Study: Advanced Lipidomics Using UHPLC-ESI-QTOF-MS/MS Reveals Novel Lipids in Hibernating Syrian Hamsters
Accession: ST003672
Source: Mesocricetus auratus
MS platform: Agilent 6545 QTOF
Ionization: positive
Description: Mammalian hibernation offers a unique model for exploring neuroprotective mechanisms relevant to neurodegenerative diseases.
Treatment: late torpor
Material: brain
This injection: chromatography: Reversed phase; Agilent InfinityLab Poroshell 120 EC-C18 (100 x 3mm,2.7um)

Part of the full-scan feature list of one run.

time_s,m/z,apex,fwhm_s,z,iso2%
854,225.134,5.9e2,9,-,-
854,240.151,5.8e2,9,-,-
854,383.028,5.1e2,5,-,-
854,466.369,4.7e2,10,-,-
855,159.037,1.4e3,349,-,-
855,525.015,6.7e2,14,-,-
855,221.118,6.1e2,16,-,-
855,787.555,4.4e2,13,-,-
856,244.955,1.2e3,349,-,-
856,454.373,5.2e2,18,-,-
856,392.354,5.1e2,27,-,-
856,528.409,5.0e2,6,-,-
856,458.326,4.7e2,11,-,-
857,836.769,2.3e3,16,-,-
857,822.838,1.2e3,11,1,-
857,751.730,1.0e3,27,1,-
857,389.397,1.0e3,349,-,-
857,101.060,5.7e2,13,-,-
857,703.537,4.9e2,30,-,-
858,815.709,3.4e3,14,1,21
858,831.683,2.9e3,15,1,28
858,226.988,9.8e2,13,-,-
858,365.105,8.8e2,52,-,-
858,629.502,7.1e2,272,-,-
858,867.741,6.9e2,15,1,-
859,857.699,1.2e3,13,1,-
859,883.720,6.1e2,14,-,-
859,186.222,5.8e2,8,-,-
859,936.862,5.8e2,5,-,-
859,624.619,5.8e2,10,-,-
859,165.137,5.4e2,15,-,-
859,333.299,4.7e2,24,-,-
860,841.725,1.1e3,15,1,-
860,184.133,5.4e2,11,-,-
860,702.973,5.1e2,8,-,-
861,754.729,1.2e3,5,-,-
861,452.993,1.1e3,340,-,-
861,759.680,1.0e3,5,1,-
861,775.656,7.0e2,6,-,-
861,444.309,6.0e2,55,-,-
